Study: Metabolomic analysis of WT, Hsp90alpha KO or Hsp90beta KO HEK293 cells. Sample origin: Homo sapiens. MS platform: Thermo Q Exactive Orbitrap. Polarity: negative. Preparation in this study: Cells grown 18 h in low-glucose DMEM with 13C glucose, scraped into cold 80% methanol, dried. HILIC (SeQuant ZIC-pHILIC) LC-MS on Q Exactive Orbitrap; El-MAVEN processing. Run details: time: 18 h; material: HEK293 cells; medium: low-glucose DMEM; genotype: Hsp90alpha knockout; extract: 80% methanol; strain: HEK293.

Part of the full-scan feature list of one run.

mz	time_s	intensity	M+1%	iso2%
405.982	735	2.8e6	5	2
147.030	735	1.1e6	-	-
503.959	735	8.6e5	-	-
523.999	735	7.7e5	13	9
272.018	735	6.1e5	8	-
319.037	735	6.1e5	9	-
158.925	737	1.0e6	-	-
234.029	737	4.7e5	-	-
128.035	738	5.8e6	-	-
402.995	738	1.2e6	17	9
191.020	738	6.3e5	-	-
408.012	738	5.2e5	-	-
132.946	739	3.9e6	-	-
194.956	739	1.2e6	-	-
96.966	739	1.1e6	-	-
189.052	739	8.4e5	6	-
73.029	739	4.9e5	-	-
158.925	740	1.2e6	-	-
194.946	741	2.4e8	0	2
176.936	741	7.8e7	0	1
292.923	741	6.7e7	0	2
78.959	741	1.1e7	-	-
117.019	741	5.2e6	7	6
132.946	741	4.6e6	-	-
147.030	741	1.4e6	9	4
96.967	741	1.4e6	-	-
586.857	741	8.1e5	-	-
216.928	741	7.3e5	-	-
134.943	743	1.6e6	-	-
156.991	743	1.1e6	-	-
96.970	744	1.9e8	0	1
390.900	744	7.2e6	-	-
176.944	744	5.4e5	-	-
89.024	745	4.2e6	-	-
488.877	745	1.7e6	-	-
194.957	745	1.5e6	-	-
112.040	745	1.4e6	-	-
96.970	746	1.6e8	0	-
287.995	746	8.5e5	-	-
193.028	746	5.0e5	-	-
112.986	747	1.8e6	-	-
190.018	747	1.3e6	-	-
414.846	747	9.0e5	-	-
75.009	747	8.3e5	-	-
174.947	747	5.5e5	-	-
115.050	747	5.3e5	-	-
128.035	749	6.4e6	-	-
78.959	750	7.5e6	-	-
178.973	752	4.8e5	-	-
96.970	754	1.2e8	-	-
259.022	754	5.9e5	-	-
265.043	755	1.1e6	-	-
89.024	756	4.6e6	-	-
512.823	757	1.2e6	6	5
119.035	758	6.9e6	-	-
88.004	758	9.1e5	-	-
75.009	758	7.7e5	-	-
92.035	760	1.5e6	-	-
363.020	760	7.5e5	-	-
89.024	762	4.3e6	-	-
147.021	762	1.2e6	18	7
196.895	762	1.0e6	-	-
115.040	762	8.7e5	-	-
241.060	762	5.6e5	8	-
138.020	763	4.1e6	-	-
146.018	763	1.6e6	-	-
412.882	766	1.4e6	-	-
145.014	767	2.0e7	9	10
101.024	767	3.0e6	11	4
242.991	767	1.2e6	10	10
130.087	767	1.1e6	-	-
177.040	768	1.7e6	-	-
129.056	768	9.5e5	9	-
314.905	770	1.1e6	-	-
87.009	771	7.5e5	-	-
127.015	771	5.3e5	-	-
480.982	774	6.6e5	18	13
115.004	775	2.1e6	-	-
184.002	775	1.2e6	7	-
314.119	775	1.1e6	10	12
412.096	775	5.3e5	-	-
87.009	777	7.6e5	-	-
112.999	777	6.1e5	-	-
138.020	779	4.1e6	-	-
230.991	780	1.1e6	11	7
133.014	781	8.7e7	8	7
136.024	781	2.5e6	7	-
118.051	781	6.5e5	-	-
266.968	781	5.5e5	-	-
168.991	782	1.9e6	4	-
78.959	782	1.5e6	-	-
129.056	782	9.1e5	8	-
96.970	785	1.4e7	-	-
133.009	785	6.4e5	-	-
603.969	786	9.7e5	-	-
133.010	786	4.9e5	-	-
115.004	788	4.3e6	9	8
138.020	788	4.0e6	-	-
78.959	790	2.7e6	-	-
130.087	790	1.0e6	-	-
128.035	791	5.3e6	-	-
217.003	791	2.0e6	7	-
112.986	791	1.7e6	-	-
508.998	791	1.7e6	-	-
510.002	791	9.8e5	-	-
265.984	791	8.1e5	30	-
295.994	791	5.4e5	26	-
505.988	792	2.8e7	12	9
511.005	792	7.7e6	18	6
426.022	792	6.6e6	11	8
571.070	792	5.0e6	18	-
263.475	792	2.8e6	23	-
431.039	792	1.9e6	18	5
293.486	792	1.7e6	25	-
573.077	792	1.6e6	-	-
252.491	792	1.5e6	-	-
265.043	792	1.1e6	-	-
565.050	792	1.1e6	20	29
575.084	792	9.9e5	-	-
301.475	792	7.5e5	9	-
259.022	792	5.3e5	7	-
576.087	793	4.9e6	10	7
570.067	793	1.6e6	-	-
574.080	793	1.1e6	-	-
134.047	793	1.1e6	10	-
587.982	793	8.6e5	-	-
568.060	793	6.0e5	50	-
128.035	794	5.0e6	-	-
92.035	794	1.3e6	-	-
89.024	797	3.9e6	-	-
177.040	797	1.6e6	-	-
112.986	798	1.7e6	-	-
130.087	803	1.0e6	-	-
402.995	804	7.6e6	12	22
408.012	804	6.6e6	9	5
138.020	804	4.0e6	-	-
177.040	804	1.7e6	-	-
406.005	804	1.3e6	-	-
407.008	804	7.4e5	-	-
96.970	805	7.2e6	-	-
175.036	805	9.6e5	-	-
500.972	805	8.2e5	13	22
119.035	808	6.4e6	-	-
128.035	810	4.7e6	-	-
89.024	810	3.9e6	-	-
138.020	810	3.8e6	-	-
338.067	812	8.4e5	-	-
175.036	813	3.1e6	10	-
132.030	813	1.0e6	8	7
306.067	822	5.4e5	26	-
305.069	823	9.5e6	25	-
611.150	823	7.6e6	25	9
402.011	823	1.5e6	9	11
709.131	823	8.3e5	26	13
407.028	823	6.4e5	7	5
246.062	825	1.8e6	14	11
138.020	832	3.9e6	-	-
96.970	833	4.9e6	-	-
187.996	833	4.3e6	-	-
184.986	833	1.7e6	6	10
285.973	834	7.0e5	-	-
376.999	834	5.5e5	-	-
492.087	841	1.2e6	13	5
489.077	842	5.0e5	17	18
96.970	843	4.4e6	-	-
285.073	843	1.5e6	14	2
275.089	843	5.3e5	15	7
303.083	844	9.7e6	12	3
401.060	844	6.1e6	12	4
138.020	846	3.8e6	-	-
131.083	847	5.4e5	6	-
261.073	852	4.1e6	11	4
168.981	852	2.1e6	-	-
205.035	852	5.7e5	11	-
178.973	852	4.8e5	-	-
216.928	853	5.0e5	-	-
247.057	857	1.5e6	10	3
401.051	858	1.0e6	13	4
194.937	860	9.5e5	-	-
285.963	860	4.8e5	-	-
89.025	862	3.5e6	-	-
169.985	862	1.8e6	-	-
78.959	862	1.4e6	-	-
267.953	863	4.2e6	-	-
177.040	863	1.7e6	-	-
264.943	863	1.7e6	5	10
166.975	863	7.4e5	6	-
176.926	863	6.1e5	-	-
96.960	865	5.3e6	-	-
89.024	865	3.7e6	-	-
442.017	865	5.9e5	18	17
447.034	865	4.8e5	20	7
194.927	866	1.6e7	-	-
196.923	866	1.4e6	-	-
402.995	867	2.8e6	12	20
78.959	867	1.7e6	-	-
240.977	867	5.9e5	-	-
251.962	867	5.8e5	22	-
406.005	867	5.0e5	-	-
482.961	868	9.5e6	13	22
